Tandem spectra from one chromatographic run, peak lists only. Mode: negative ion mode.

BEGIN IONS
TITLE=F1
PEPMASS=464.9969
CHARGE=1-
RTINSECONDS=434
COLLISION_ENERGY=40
78.958 39
80.964 16
196.038 15
267.197 17
267.234 78
269.212 75
295.264 27
296.267 100
424.996 15
444.989 16
END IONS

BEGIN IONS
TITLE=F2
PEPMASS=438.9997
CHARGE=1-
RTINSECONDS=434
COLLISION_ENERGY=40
59.012 70
78.958 45
241.180 57
269.211 39
270.215 100
271.219 31
302.985 23
338.984 28
378.985 34
398.991 35
END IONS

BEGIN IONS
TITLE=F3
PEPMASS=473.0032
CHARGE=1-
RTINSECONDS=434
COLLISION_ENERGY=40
152.995 17
200.880 26
218.251 100
227.201 29
269.131 16
336.857 16
392.980 17
412.986 27
432.988 18
452.991 20
END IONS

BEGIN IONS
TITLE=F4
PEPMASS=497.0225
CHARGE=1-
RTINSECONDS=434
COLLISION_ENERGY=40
59.012 21
78.958 27
152.994 39
269.212 100
332.994 21
352.984 24
390.983 23
436.983 22
456.990 28
476.983 26
END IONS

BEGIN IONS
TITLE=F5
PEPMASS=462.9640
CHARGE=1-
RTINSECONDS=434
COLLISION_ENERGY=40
78.958 10
110.984 7
167.011 8
185.021 4
190.927 3
219.271 13
295.264 100
402.983 5
END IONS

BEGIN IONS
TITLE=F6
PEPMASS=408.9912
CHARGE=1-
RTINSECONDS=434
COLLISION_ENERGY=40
78.958 27
219.168 39
219.195 53
302.988 15
304.983 15
340.986 20
348.991 23
368.982 41
388.990 44
408.989 100
END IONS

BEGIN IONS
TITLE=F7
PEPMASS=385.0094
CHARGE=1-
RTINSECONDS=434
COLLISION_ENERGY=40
112.984 100
180.972 14
248.960 13
END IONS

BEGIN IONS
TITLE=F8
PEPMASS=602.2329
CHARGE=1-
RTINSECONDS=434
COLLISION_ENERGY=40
78.958 28
159.175 13
196.037 15
218.966 39
218.993 54
241.261 13
269.211 100
447.467 14
466.259 85
534.251 21
END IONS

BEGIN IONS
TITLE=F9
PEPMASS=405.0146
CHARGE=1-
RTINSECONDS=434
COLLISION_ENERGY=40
172.886 33
200.881 61
219.756 100
240.990 35
260.997 24
268.869 47
269.131 38
324.989 32
364.981 65
384.996 27
END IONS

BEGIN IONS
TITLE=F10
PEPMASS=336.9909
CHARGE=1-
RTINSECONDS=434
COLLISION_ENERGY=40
62.963 100
172.885 17
200.880 38
218.228 68
266.986 16
268.868 15
269.131 98
276.989 13
296.998 20
316.985 29
END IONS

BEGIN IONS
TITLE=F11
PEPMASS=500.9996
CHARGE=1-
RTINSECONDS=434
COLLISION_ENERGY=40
218.176 44
218.215 76
224.834 38
296.996 29
326.984 27
380.993 26
400.989 30
420.993 29
440.983 44
501.001 100
END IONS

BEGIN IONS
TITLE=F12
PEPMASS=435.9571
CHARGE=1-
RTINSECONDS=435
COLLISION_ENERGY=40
78.958 22
110.984 12
167.010 15
267.197 78
267.233 100
268.201 16
268.236 18
269.211 32
311.973 34
435.954 28
END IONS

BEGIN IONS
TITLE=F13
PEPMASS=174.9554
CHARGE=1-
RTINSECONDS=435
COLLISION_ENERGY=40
118.965 34
146.960 100
160.976 4
174.955 15
END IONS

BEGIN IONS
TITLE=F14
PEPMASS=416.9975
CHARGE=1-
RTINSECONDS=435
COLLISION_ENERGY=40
78.054 24
102.955 30
228.988 40
288.989 33
290.986 50
326.984 29
336.989 40
356.984 61
376.983 100
396.999 80
END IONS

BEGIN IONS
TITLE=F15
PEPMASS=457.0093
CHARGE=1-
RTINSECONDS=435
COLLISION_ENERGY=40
218.048 100
266.988 11
326.988 19
356.992 17
376.985 22
396.986 18
416.986 34
436.994 28
443.032 12
457.004 40
END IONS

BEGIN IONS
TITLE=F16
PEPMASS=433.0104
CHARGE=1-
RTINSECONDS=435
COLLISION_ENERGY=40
160.975 35
268.945 41
268.983 37
284.975 100
288.990 35
352.986 85
364.985 36
372.983 50
392.986 52
412.989 58
END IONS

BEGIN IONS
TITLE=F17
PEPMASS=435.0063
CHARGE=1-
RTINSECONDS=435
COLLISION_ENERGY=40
78.958 13
110.984 11
167.011 11
267.197 92
267.233 100
267.265 7
299.164 6
311.974 8
394.986 8
414.990 11
END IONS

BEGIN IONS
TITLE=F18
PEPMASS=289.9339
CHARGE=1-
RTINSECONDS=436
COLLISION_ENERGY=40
69.958 8
87.923 10
103.919 15
176.116 12
177.956 10
207.004 13
218.054 100
221.947 16
END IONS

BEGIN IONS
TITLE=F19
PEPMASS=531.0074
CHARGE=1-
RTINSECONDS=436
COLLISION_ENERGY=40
86.985 13
167.011 11
217.744 48
217.772 49
295.264 100
322.993 11
367.001 9
463.284 60
490.998 13
531.005 16
END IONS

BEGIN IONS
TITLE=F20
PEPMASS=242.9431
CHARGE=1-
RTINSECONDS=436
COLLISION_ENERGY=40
118.965 18
146.960 75
174.955 100
219.786 3
END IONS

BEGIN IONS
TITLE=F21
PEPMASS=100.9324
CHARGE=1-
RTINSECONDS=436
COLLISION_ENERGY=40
86.000 6
100.932 100
END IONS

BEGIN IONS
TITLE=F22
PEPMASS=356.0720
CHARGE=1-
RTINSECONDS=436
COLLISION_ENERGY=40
175.112 10
219.777 3
219.803 5
220.098 4
288.085 100
289.090 4
356.072 12
END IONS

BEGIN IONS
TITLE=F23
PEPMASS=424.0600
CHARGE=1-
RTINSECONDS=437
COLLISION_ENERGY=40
78.958 15
152.995 22
175.112 9
221.176 11
221.200 10
227.201 28
288.085 100
356.073 42
364.719 5
END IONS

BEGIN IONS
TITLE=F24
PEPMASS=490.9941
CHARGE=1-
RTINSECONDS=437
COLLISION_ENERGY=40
78.958 45
152.996 38
287.080 54
362.983 36
366.983 42
399.050 45
430.985 68
450.987 41
470.989 66
490.995 100
END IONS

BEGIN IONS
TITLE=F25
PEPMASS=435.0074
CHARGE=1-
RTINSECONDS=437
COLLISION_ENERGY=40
78.958 19
80.964 8
110.984 12
167.010 8
218.968 26
267.196 82
267.233 100
311.974 10
394.991 7
414.990 13
END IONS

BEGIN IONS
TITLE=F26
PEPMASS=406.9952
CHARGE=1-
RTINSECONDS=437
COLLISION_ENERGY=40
78.958 70
96.959 41
152.995 100
290.986 29
326.988 44
339.167 31
346.993 40
361.138 41
366.986 62
386.996 58
END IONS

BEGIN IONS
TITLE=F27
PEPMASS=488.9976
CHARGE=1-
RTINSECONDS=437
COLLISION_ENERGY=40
78.958 29
148.956 100
216.942 34
284.934 34
352.854 28
408.996 39
428.989 47
449.001 36
469.001 27
488.998 83
END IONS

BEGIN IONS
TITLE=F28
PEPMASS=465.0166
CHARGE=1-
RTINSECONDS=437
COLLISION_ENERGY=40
78.958 22
80.964 8
110.984 10
167.010 7
267.197 17
267.233 36
269.212 16
295.265 25
296.267 100
297.272 10
END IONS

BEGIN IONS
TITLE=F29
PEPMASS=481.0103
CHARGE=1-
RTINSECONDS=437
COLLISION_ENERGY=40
59.013 35
78.958 57
283.228 100
299.164 40
390.978 42
400.983 68
420.994 43
440.983 99
460.990 64
END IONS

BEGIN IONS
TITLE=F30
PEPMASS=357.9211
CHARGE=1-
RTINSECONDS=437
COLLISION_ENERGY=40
103.918 65
151.015 60
221.945 100
276.866 44
289.089 70
290.987 51
END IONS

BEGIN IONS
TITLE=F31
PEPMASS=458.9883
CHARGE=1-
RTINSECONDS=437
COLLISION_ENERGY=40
84.027 8
93.036 8
110.955 9
142.148 9
218.023 100
384.918 10
398.998 12
418.987 16
438.992 14
458.991 39
END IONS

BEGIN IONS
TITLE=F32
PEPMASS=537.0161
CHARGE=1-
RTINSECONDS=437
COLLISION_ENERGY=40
112.985 49
152.995 38
217.996 100
218.048 38
218.081 31
224.813 31
224.836 39
248.960 33
352.984 72
516.996 31
END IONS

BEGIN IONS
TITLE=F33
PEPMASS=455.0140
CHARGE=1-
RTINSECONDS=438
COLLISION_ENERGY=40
112.984 38
219.011 100
219.037 22
287.222 19
290.987 28
310.999 20
326.988 19
374.986 23
414.987 49
434.994 42
END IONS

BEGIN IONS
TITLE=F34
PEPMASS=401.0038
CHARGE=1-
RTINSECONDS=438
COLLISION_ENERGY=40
112.984 55
219.062 36
219.089 100
228.988 21
264.859 22
290.988 24
314.986 18
340.986 59
360.992 30
380.985 29
END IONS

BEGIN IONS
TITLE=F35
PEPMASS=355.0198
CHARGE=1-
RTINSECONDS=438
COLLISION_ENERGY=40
183.010 17
210.998 17
219.782 70
231.004 12
266.985 16
287.221 28
288.085 100
294.981 13
314.985 50
334.991 23
END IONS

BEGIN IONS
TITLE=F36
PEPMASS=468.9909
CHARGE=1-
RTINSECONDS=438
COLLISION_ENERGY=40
112.984 71
218.274 71
264.989 28
271.228 80
314.987 34
388.986 46
408.996 30
428.986 39
448.989 38
468.994 100
END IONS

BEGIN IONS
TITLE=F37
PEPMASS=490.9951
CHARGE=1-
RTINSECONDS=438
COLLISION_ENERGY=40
152.995 31
174.957 25
218.228 25
218.268 64
224.831 40
364.984 37
430.980 38
459.388 25
470.994 26
490.994 100
END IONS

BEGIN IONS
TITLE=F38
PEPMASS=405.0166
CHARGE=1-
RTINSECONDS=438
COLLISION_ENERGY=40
172.886 37
200.880 100
240.989 46
268.869 72
276.992 38
280.999 26
290.988 24
324.991 49
344.994 25
364.981 41
END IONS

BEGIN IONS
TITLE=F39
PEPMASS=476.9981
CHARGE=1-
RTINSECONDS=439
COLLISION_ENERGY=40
264.995 63
318.934 71
352.990 83
376.986 77
416.993 100
426.463 66
436.997 69
456.993 93
END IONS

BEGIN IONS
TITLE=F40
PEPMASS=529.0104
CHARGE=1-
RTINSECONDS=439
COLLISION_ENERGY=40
78.958 40
218.024 48
218.062 100
224.814 33
314.987 42
324.205 36
344.999 39
352.984 33
508.983 36
529.003 64
END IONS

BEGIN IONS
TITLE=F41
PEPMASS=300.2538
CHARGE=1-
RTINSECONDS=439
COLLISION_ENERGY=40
78.958 25
99.924 9
136.931 15
164.926 44
187.941 19
218.088 34
218.114 12
231.931 11
240.989 11
300.254 100
END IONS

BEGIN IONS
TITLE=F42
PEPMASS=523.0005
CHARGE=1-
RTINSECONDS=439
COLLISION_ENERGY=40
78.958 47
112.984 56
152.994 42
166.125 41
174.064 35
295.227 100
482.990 63
523.001 85
END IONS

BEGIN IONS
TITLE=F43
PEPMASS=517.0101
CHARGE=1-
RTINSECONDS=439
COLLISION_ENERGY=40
86.924 24
174.955 23
218.909 100
218.937 84
348.992 23
381.002 26
405.246 25
410.016 22
476.995 44
496.993 29
END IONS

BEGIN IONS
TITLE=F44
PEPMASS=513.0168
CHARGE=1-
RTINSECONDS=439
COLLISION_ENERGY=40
78.958 28
104.953 6
140.010 3
152.995 43
196.038 3
267.233 100
268.236 23
452.983 3
END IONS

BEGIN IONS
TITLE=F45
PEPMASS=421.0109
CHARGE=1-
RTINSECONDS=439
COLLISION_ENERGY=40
78.958 67
148.956 44
152.995 90
174.876 13
216.943 16
218.810 15
253.217 100
284.931 23
340.986 16
400.988 18
END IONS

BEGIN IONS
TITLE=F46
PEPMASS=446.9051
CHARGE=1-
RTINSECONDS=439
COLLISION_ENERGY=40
118.965 5
146.960 44
174.955 100
242.943 40
310.931 5
340.986 5
426.989 4
END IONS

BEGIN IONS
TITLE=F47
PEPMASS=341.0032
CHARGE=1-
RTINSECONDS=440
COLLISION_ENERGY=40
96.959 90
216.989 49
218.911 100
218.938 57
236.996 38
252.989 59
257.001 31
280.984 32
300.990 54
320.996 41
END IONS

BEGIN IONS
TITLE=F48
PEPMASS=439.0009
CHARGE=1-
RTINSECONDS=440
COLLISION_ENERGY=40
166.923 20
219.205 100
241.180 19
270.214 71
271.224 18
338.985 19
354.983 15
378.990 17
398.989 24
419.001 35
END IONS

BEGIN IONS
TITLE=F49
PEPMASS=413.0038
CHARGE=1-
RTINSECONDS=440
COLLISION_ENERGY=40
205.007 32
218.879 47
218.924 38
224.811 34
224.834 38
240.989 39
264.990 37
352.985 100
372.993 57
392.985 86
END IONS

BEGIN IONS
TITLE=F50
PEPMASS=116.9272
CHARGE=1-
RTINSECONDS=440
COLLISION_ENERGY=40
99.925 18
100.925 3
116.928 100
END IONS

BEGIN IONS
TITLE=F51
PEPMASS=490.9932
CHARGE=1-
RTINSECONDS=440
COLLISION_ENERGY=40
193.230 23
244.956 22
364.981 26
451.001 26
470.994 27
490.990 100
END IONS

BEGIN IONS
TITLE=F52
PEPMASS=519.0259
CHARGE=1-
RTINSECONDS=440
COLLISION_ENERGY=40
78.958 39
134.046 42
152.995 49
178.948 8
218.119 21
224.831 11
267.232 100
314.985 14
458.993 8
498.997 12
END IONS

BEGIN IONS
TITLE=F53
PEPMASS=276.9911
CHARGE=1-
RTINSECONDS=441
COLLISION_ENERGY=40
192.989 11
205.137 4
205.159 100
208.897 3
209.002 4
216.990 6
228.990 8
233.154 49
236.996 5
256.984 7
END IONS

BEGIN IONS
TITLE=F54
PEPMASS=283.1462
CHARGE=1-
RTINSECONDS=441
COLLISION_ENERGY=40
76.979 45
166.991 8
194.986 10
205.159 91
214.992 10
216.988 17
223.000 8
254.985 11
262.994 16
283.145 100
END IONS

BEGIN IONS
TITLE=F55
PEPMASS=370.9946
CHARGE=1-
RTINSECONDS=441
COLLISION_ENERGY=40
166.924 33
216.988 20
224.817 28
224.840 30
266.987 19
302.987 28
304.985 25
330.984 36
350.988 38
370.995 100
END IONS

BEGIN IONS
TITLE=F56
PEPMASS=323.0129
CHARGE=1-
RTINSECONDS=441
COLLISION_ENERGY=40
166.992 14
178.991 21
198.999 20
214.991 19
218.846 100
219.005 16
234.999 15
262.995 18
282.979 20
302.988 53
END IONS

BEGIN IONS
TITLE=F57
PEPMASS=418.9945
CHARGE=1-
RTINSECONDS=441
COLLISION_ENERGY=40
218.190 100
218.217 54
290.986 16
302.985 30
328.983 25
338.985 27
358.991 38
378.986 50
387.396 18
398.993 51
END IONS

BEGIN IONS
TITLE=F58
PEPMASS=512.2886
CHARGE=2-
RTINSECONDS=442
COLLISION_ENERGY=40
78.958 15
152.995 37
221.599 4
267.233 100
268.238 6
512.288 58
603.342 5
757.346 12
END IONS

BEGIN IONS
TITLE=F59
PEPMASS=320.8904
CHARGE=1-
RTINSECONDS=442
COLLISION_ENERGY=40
78.958 9
116.927 100
152.996 10
184.916 11
206.897 10
240.989 14
252.989 12
254.985 16
280.983 8
300.989 10
END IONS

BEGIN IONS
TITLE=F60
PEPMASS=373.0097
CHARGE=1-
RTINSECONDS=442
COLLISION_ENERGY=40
146.960 100
174.955 98
228.990 85
248.995 55
264.990 66
292.983 41
304.914 66
312.993 54
332.996 45
352.986 84
END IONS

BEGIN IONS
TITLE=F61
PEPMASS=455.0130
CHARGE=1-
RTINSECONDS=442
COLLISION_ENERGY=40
78.958 28
112.984 100
287.222 39
290.986 81
326.986 40
330.996 37
366.987 33
374.987 34
414.981 89
434.994 54
END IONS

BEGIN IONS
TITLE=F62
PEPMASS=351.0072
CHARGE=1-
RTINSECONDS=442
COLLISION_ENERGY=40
78.958 44
178.992 43
206.986 55
226.993 36
240.990 38
283.146 39
290.988 100
302.987 55
310.992 60
330.990 60
END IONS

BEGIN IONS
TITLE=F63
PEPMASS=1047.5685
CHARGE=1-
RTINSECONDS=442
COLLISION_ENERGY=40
78.958 64
96.968 9
152.995 100
196.037 5
224.810 5
224.831 5
267.233 77
560.302 11
788.755 4
1047.571 51
END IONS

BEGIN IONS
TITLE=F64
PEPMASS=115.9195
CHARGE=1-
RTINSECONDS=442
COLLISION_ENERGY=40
99.925 37
100.924 2
115.920 100
END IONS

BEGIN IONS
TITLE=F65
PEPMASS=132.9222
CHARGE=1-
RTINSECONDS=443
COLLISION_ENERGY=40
100.932 6
115.919 100
116.919 8
117.917 5
132.922 10
END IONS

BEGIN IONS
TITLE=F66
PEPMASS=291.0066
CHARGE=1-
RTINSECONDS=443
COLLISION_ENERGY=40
112.985 88
166.992 62
186.999 100
202.992 61
204.990 74
207.004 45
221.826 62
230.989 39
250.992 57
270.979 41
END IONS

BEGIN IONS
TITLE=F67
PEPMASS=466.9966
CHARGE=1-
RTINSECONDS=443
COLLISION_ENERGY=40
94.929 16
182.048 40
269.211 100
302.985 26
406.989 28
426.993 24
446.986 31
466.994 67
END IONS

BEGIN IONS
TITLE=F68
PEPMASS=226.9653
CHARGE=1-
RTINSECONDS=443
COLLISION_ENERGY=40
86.992 9
102.987 14
114.987 14
130.982 79
142.992 14
158.977 100
162.998 15
178.991 8
206.987 7
218.059 36
END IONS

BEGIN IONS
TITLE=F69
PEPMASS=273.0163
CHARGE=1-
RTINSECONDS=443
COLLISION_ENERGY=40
70.038 17
92.994 24
142.991 17
169.007 22
188.996 17
204.967 22
204.988 43
232.984 48
244.981 19
252.986 100
END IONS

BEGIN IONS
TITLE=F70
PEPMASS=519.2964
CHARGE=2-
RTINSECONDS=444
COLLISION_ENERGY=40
78.958 22
134.046 17
152.995 38
219.712 10
267.233 100
268.238 6
314.988 7
458.988 7
519.296 39
771.365 9
END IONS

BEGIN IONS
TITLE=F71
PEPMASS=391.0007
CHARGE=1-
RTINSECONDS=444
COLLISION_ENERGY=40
98.923 30
179.780 37
183.027 29
252.995 33
266.986 100
302.989 55
304.985 30
330.979 45
350.990 91
370.994 82
END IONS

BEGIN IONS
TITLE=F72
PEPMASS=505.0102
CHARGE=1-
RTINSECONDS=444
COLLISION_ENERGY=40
164.927 12
174.956 11
217.748 82
253.218 20
267.234 23
269.212 100
340.983 10
437.230 53
444.992 10
465.000 9
END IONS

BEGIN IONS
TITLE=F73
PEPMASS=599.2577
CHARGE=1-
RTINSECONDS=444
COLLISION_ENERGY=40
60.986 13
130.943 12
167.011 19
295.264 100
338.991 10
463.285 46
483.906 15
531.269 22
579.013 14
END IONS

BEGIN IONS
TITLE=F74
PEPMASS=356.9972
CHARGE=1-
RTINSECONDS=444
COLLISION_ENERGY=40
112.984 37
170.986 26
186.870 26
190.940 29
266.985 43
280.168 28
288.990 40
311.326 27
316.981 67
336.993 100
END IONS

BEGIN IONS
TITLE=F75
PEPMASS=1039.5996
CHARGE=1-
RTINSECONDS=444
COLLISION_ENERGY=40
78.958 100
96.968 7
152.995 89
224.823 5
224.845 4
267.233 62
930.849 4
1007.579 47
1008.583 7
1039.601 4
END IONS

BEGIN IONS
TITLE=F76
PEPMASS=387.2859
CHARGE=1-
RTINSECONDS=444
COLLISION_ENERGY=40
102.055 100
112.984 54
114.988 18
136.893 27
182.898 21
202.991 17
326.987 38
338.987 18
346.999 14
366.979 35
END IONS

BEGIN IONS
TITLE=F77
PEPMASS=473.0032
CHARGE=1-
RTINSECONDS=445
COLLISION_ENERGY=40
78.958 39
200.880 67
227.201 100
268.867 65
269.211 44
328.978 46
344.988 44
364.982 58
412.982 44
429.417 42
END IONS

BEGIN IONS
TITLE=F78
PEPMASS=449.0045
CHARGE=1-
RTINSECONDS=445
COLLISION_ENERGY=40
58.981 45
78.958 65
152.994 85
160.182 49
263.765 41
281.211 56
281.247 68
388.985 89
408.993 93
428.978 100
END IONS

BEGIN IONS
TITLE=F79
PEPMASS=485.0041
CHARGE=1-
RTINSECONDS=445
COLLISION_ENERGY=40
50.036 72
99.924 84
115.919 81
140.997 80
183.012 79
224.824 100
236.916 77
262.993 89
336.990 83
END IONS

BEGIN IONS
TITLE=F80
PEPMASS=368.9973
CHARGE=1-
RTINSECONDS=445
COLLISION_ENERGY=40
136.931 42
164.926 100
174.955 28
216.988 21
220.187 73
232.914 32
300.253 21
328.987 42
348.991 33
368.993 69
END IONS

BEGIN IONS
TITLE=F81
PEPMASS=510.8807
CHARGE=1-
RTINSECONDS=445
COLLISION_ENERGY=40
94.875 10
102.956 100
112.985 37
218.164 25
218.190 93
238.931 38
276.233 11
306.920 14
392.449 12
END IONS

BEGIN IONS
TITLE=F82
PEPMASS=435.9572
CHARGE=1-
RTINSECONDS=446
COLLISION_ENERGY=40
78.958 13
110.984 7
167.011 7
185.022 7
267.197 24
267.234 100
268.237 15
269.211 17
311.974 26
435.957 19
END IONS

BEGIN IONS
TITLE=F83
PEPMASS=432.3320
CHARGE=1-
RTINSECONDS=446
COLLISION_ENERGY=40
55.041 43
101.118 41
213.245 40
270.118 42
284.973 100
378.067 41
392.987 41
END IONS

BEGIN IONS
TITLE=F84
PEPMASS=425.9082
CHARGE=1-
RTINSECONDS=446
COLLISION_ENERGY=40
82.966 10
112.985 24
115.841 8
123.937 10
166.861 8
218.264 100
221.946 22
228.205 12
238.273 9
288.128 10
END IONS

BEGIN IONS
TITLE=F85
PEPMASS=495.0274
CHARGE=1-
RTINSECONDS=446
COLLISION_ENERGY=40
78.958 30
112.984 11
140.011 9
152.995 7
196.037 14
217.895 30
279.233 15
290.948 9
297.243 100
298.247 23
END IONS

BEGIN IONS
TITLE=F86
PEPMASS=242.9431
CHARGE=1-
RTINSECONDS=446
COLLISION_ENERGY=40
118.965 16
146.960 73
160.976 4
174.955 100
END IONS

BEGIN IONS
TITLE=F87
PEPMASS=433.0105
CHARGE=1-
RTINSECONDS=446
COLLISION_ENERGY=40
220.891 100
240.990 29
268.943 31
284.973 90
288.989 24
324.991 21
352.989 23
360.854 19
372.993 23
392.980 18
END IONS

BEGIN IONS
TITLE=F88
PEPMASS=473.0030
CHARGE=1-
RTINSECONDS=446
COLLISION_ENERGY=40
200.880 40
218.854 100
218.881 62
227.202 38
268.869 36
269.213 28
364.982 26
432.993 27
452.992 35
473.002 72
END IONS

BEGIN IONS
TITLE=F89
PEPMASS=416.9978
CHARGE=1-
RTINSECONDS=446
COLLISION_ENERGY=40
80.964 17
116.892 15
178.991 20
218.132 100
218.158 52
240.958 17
248.995 25
290.986 21
376.985 31
396.988 27
END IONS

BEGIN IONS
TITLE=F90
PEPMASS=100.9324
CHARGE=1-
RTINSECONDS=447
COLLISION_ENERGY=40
57.033 1
86.000 7
100.932 100
END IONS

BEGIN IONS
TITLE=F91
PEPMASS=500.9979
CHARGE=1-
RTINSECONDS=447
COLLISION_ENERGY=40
50.940 14
52.996 15
163.048 14
211.005 18
219.893 100
480.996 28
501.005 51
END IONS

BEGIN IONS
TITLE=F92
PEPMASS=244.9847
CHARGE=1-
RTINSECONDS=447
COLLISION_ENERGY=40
115.919 29
176.961 45
176.996 44
178.992 43
180.988 100
204.990 90
216.989 54
224.827 27
224.996 52
244.985 93
END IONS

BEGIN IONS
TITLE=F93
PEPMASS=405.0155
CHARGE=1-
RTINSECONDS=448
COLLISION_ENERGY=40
78.958 9
132.977 10
200.881 42
218.196 100
240.991 24
268.869 28
281.001 12
324.990 13
364.988 26
384.993 13
END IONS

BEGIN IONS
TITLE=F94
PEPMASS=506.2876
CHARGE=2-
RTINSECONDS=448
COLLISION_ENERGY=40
152.995 39
218.685 100
253.216 24
254.221 17
255.232 19
267.233 44
268.236 21
270.215 21
438.236 21
506.286 25
END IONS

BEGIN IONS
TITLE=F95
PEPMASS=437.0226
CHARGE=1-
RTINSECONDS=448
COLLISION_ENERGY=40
78.958 9
110.984 6
155.107 4
164.927 5
167.011 6
171.102 5
185.022 4
251.201 11
269.212 100
346.920 27
END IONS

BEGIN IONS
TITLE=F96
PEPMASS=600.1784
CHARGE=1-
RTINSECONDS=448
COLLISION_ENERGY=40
78.958 10
112.985 13
199.169 100
253.216 10
296.268 11
396.215 61
464.202 19
464.279 9
583.268 7
END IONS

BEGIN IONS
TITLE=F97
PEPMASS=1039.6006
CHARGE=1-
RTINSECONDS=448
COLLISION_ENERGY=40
78.958 100
96.968 7
152.995 91
218.186 9
218.212 23
267.233 62
268.235 4
1007.578 42
1008.580 7
1039.602 4
END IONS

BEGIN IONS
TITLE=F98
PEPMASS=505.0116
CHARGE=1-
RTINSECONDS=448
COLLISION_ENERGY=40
78.958 32
164.926 34
174.956 35
219.129 55
219.155 43
253.217 42
267.233 44
269.213 100
437.231 99
444.989 19
END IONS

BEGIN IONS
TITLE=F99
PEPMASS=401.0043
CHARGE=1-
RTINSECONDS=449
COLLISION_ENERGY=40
112.984 73
196.869 24
208.879 24
221.018 100
256.985 22
284.075 22
288.994 25
340.985 67
360.987 23
380.989 49
END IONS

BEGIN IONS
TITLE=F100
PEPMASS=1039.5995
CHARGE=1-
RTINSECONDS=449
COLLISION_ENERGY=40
78.958 100
96.968 8
115.920 4
152.995 99
154.947 4
218.197 37
267.233 65
1007.576 50
1008.578 7
1039.595 4
END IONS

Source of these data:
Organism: Edwardsiella tarda
Instrument: Agilent 6470A
Sample: treatment: exogenous L-arginine; medium: M9 minimal medium; time: 5 h; material: Bacterial cells; strain: ATCC 15947; chromatography: Normal phase; Agilent ZORBAX Eclipse Plus C18 (100 x 2.1 mm, 3.5 µm)
Data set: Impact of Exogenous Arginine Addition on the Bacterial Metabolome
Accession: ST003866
